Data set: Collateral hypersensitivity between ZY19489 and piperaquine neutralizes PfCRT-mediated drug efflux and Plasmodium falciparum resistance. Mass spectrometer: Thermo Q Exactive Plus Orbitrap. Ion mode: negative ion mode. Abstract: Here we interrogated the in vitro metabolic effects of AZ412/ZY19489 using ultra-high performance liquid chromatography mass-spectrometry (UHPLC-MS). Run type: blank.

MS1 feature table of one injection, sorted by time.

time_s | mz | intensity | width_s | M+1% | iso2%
914 | 214.145 | 2.3e5 | 14 | - | -
914 | 219.087 | 2.3e5 | 7 | 13 | -
914 | 258.135 | 2.2e5 | 13 | - | -
914 | 264.137 | 2.1e5 | 11 | 14 | 31
914 | 401.339 | 1.2e5 | 45 | - | -
914 | 275.170 | 1.1e5 | 11 | - | -
915 | 316.213 | 8.3e4 | 14 | - | -
915 | 272.151 | 7.7e4 | 61 | - | -
916 | 186.077 | 3.9e5 | 11 | 10 | -
916 | 284.223 | 1.2e5 | 10 | - | -
917 | 143.108 | 4.7e5 | 8 | 9 | -
917 | 170.119 | 4.0e5 | 57 | 11 | -
917 | 345.276 | 2.4e5 | 9 | 19 | -
917 | 294.170 | 1.7e5 | 12 | 17 | -
917 | 332.189 | 5.7e4 | 9 | - | -
917 | 198.114 | 3.9e5 | 35 | 12 | -
917 | 203.093 | 1.8e5 | 6 | - | -
917 | 169.062 | 1.2e5 | 6 | - | -
917 | 180.103 | 1.1e5 | 36 | - | -
918 | 204.124 | 7.6e4 | 19 | - | -
918 | 300.145 | 6.8e4 | 4 | - | -
918 | 245.139 | 5.7e4 | 11 | - | -
918 | 286.130 | 8.7e4 | 8 | - | -
918 | 214.109 | 6.8e4 | 19 | - | -
918 | 484.219 | 6.6e4 | 6 | - | -
919 | 453.213 | 2.0e5 | 6 | 26 | -
919 | 495.081 | 1.5e5 | 9 | - | -
919 | 322.135 | 9.0e4 | 7 | - | -
919 | 282.099 | 5.7e4 | 8 | - | -
920 | 481.084 | 4.4e5 | 6 | 20 | -
920 | 385.187 | 4.4e5 | 6 | 21 | -
920 | 344.136 | 1.4e5 | 6 | - | -
920 | 480.088 | 1.2e5 | 6 | - | -
920 | 395.111 | 1.2e5 | 6 | - | -
920 | 401.182 | 9.8e4 | 6 | - | -
920 | 179.480 | 8.2e4 | 6 | - | -
920 | 123.014 | 8.2e4 | 6 | - | -
920 | 373.150 | 5.7e4 | 6 | - | -
920 | 123.624 | 4.2e5 | 6 | - | -
920 | 323.131 | 3.0e5 | 8 | 23 | 31
